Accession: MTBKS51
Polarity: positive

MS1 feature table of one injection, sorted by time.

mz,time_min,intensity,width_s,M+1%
354.286,16.05,6.2e1,7,-
486.490,16.05,4.9e1,6,-
742.678,16.05,4.1e1,5,-
610.168,16.05,3.7e1,7,-
658.496,16.06,1.4e2,7,-
624.610,16.06,1.1e2,4,-
599.493,16.06,8.3e1,4,-
483.458,16.06,7.7e1,8,-
471.340,16.06,5.4e1,4,-
617.432,16.06,5.0e1,5,-
472.366,16.06,4.6e1,3,-
529.412,16.07,1.3e2,27,-
621.577,16.07,1.2e2,16,-
425.358,16.07,8.9e1,3,-
453.390,16.07,8.7e1,8,-
422.359,16.07,8.5e1,24,-
273.163,16.07,8.1e1,27,-
313.229,16.07,7.2e1,12,-
527.520,16.07,7.2e1,4,-
409.346,16.07,6.3e1,23,-
442.427,16.07,5.4e1,15,-
365.283,16.07,5.0e1,4,-
577.383,16.07,4.8e1,4,-
675.625,16.07,4.7e1,3,-
472.471,16.07,3.6e1,7,-
535.479,16.08,1.3e2,7,-
439.378,16.08,8.6e1,13,-
698.595,16.08,7.6e1,7,-
448.369,16.08,7.6e1,10,-
666.655,16.08,6.9e1,3,-
397.327,16.08,6.7e1,4,-
456.440,16.08,6.6e1,3,-
500.399,16.08,6.1e1,4,-
291.246,16.08,5.9e1,7,-
597.603,16.08,4.8e1,4,-
545.455,16.08,1.3e2,10,-
584.478,16.08,1.0e2,7,-
447.353,16.08,9.8e1,15,-
651.628,16.08,6.8e1,9,-
355.289,16.08,6.1e1,11,-
583.490,16.08,5.9e1,6,-
284.910,16.08,5.9e1,7,-
611.496,16.08,5.5e1,5,-
751.499,16.08,5.1e1,6,-
625.492,16.08,4.5e1,5,-
630.443,16.08,4.3e1,6,-
676.646,16.09,8.2e1,9,-
371.266,16.09,5.7e1,6,-
920.668,16.09,4.8e1,8,-
716.674,16.09,4.7e1,5,-
497.377,16.09,4.3e1,4,-
408.918,16.09,3.9e1,3,-
680.686,16.09,3.6e1,6,-
686.163,16.09,3.4e1,6,-
607.561,16.10,1.3e2,9,-
561.491,16.10,1.3e2,21,-
463.384,16.10,1.1e2,32,-
491.414,16.10,1.0e2,23,-
573.391,16.10,9.4e1,3,-
475.381,16.10,9.0e1,28,-
568.455,16.10,8.5e1,3,-
672.609,16.10,8.1e1,5,-
377.296,16.10,6.8e1,9,-
556.558,16.10,6.7e1,6,-
243.881,16.10,6.4e1,5,-
486.486,16.10,4.9e1,19,-
570.586,16.10,4.7e1,7,-
536.153,16.10,4.2e1,5,-
689.657,16.10,3.7e1,5,-
581.562,16.11,1.4e2,27,-
601.500,16.11,1.3e2,6,-
452.402,16.11,1.2e2,3,-
603.545,16.11,1.2e2,8,-
423.345,16.11,1.1e2,8,-
559.480,16.11,9.8e1,8,-
575.520,16.11,9.4e1,3,-
555.553,16.11,9.1e1,10,-
635.597,16.11,9.0e1,4,-
595.577,16.11,8.8e1,10,-
658.602,16.11,8.8e1,23,61
647.594,16.11,7.4e1,4,-
462.384,16.11,7.2e1,3,-
474.379,16.11,6.8e1,8,-
688.627,16.11,6.8e1,6,-
703.527,16.11,6.5e1,6,-
483.377,16.11,5.4e1,5,-
500.497,16.11,5.0e1,9,-
428.410,16.11,4.6e1,6,-
607.574,16.12,1.2e2,25,-
450.384,16.12,9.0e1,11,-
624.623,16.12,7.9e1,4,-
433.337,16.12,6.6e1,9,-
457.343,16.12,5.9e1,9,-
619.428,16.12,5.3e1,11,-
402.280,16.12,4.9e1,9,-
142.990,16.12,3.4e1,4,-
582.574,16.13,1.4e2,15,-
571.460,16.13,1.2e2,15,-
595.567,16.13,1.1e2,10,-
443.328,16.13,8.5e1,12,47
654.569,16.13,8.0e1,6,-
678.653,16.13,7.0e1,6,-
687.492,16.13,4.2e1,3,-
701.547,16.13,3.6e1,5,-
664.450,16.13,3.5e1,5,-
619.568,16.13,1.1e2,17,-
501.396,16.13,8.0e1,7,-
649.622,16.13,7.4e1,7,-
644.454,16.13,4.6e1,8,-
600.524,16.14,1.4e2,8,-
642.564,16.14,1.2e2,6,-
493.434,16.14,1.2e2,16,-
662.630,16.14,1.1e2,21,-
686.516,16.14,8.7e1,7,-
473.354,16.14,8.2e1,8,-
415.291,16.14,7.2e1,3,-
690.652,16.14,7.1e1,14,-
243.885,16.14,6.8e1,11,-
597.590,16.14,5.4e1,5,-
749.518,16.14,5.1e1,6,-
466.419,16.15,1.3e2,5,-
483.450,16.15,9.7e1,5,-
633.582,16.15,9.5e1,20,-
678.221,16.15,4.1e1,8,-
718.691,16.15,3.9e1,4,-
452.395,16.16,1.3e2,14,-
603.533,16.16,1.3e2,5,-
490.422,16.16,1.1e2,4,-
503.415,16.16,8.6e1,6,-
461.370,16.16,7.4e1,9,-
408.349,16.16,7.1e1,31,-
643.552,16.16,7.0e1,11,-
367.298,16.16,6.7e1,11,-
639.535,16.16,5.2e1,4,-
389.271,16.16,4.6e1,4,-
795.531,16.16,3.6e1,4,-
542.421,16.17,1.3e2,4,-
507.454,16.17,1.2e2,11,-
624.611,16.17,9.5e1,5,-
497.471,16.17,9.1e1,13,-
527.412,16.17,8.7e1,13,-
647.600,16.17,7.1e1,3,-
661.615,16.17,6.5e1,9,-
669.568,16.17,5.7e1,5,-
472.476,16.17,4.7e1,9,-
691.656,16.17,4.1e1,4,-
525.495,16.18,1.3e2,22,-
478.416,16.18,1.1e2,4,-
644.585,16.18,1.1e2,13,-
557.436,16.18,1.0e2,18,-
377.292,16.18,8.8e1,8,-
671.569,16.18,6.3e1,4,-
511.376,16.18,5.2e1,4,-
319.296,16.18,5.2e1,6,-
423.346,16.19,1.0e2,8,-
421.342,16.19,8.2e1,32,-
641.535,16.19,7.9e1,6,-
666.661,16.19,5.9e1,4,-
554.431,16.19,5.4e1,8,-
610.165,16.19,4.8e1,5,-
675.628,16.19,4.3e1,5,-
744.548,16.19,4.2e1,4,-
504.432,16.19,1.3e2,41,-
490.413,16.19,1.1e2,8,-
516.431,16.19,9.9e1,19,-
450.392,16.19,9.8e1,6,-
617.562,16.19,9.2e1,5,-
587.511,16.19,9.1e1,7,-
451.379,16.19,9.0e1,25,-
453.389,16.19,8.5e1,4,-
462.385,16.19,8.5e1,31,-
146.981,16.19,8.2e1,83,-
645.572,16.19,7.8e1,6,-
143.961,16.19,6.7e1,20,-
291.247,16.19,6.6e1,21,-
542.550,16.19,6.2e1,12,-
354.280,16.19,5.7e1,12,-
472.357,16.19,4.5e1,7,-
282.272,16.19,3.6e1,8,-
357.254,16.20,1.1e2,31,36
656.571,16.20,9.8e1,2,-
501.391,16.20,8.3e1,3,-
629.550,16.20,7.7e1,7,-
434.358,16.20,6.1e1,17,-
409.343,16.20,5.8e1,12,-
371.274,16.20,5.6e1,3,-
349.283,16.20,4.3e1,7,-
521.460,16.21,1.4e2,9,-
650.632,16.21,1.1e2,6,-
464.398,16.21,1.1e2,3,-
477.400,16.21,1.0e2,22,-
527.421,16.21,9.9e1,6,-
435.354,16.21,9.5e1,52,-
391.281,16.21,9.2e1,26,-
461.361,16.21,8.9e1,11,-
453.397,16.21,8.8e1,4,-
684.589,16.21,8.0e1,3,-
637.624,16.21,7.4e1,12,-
411.353,16.21,7.4e1,6,-
140.999,16.21,6.3e1,9,-
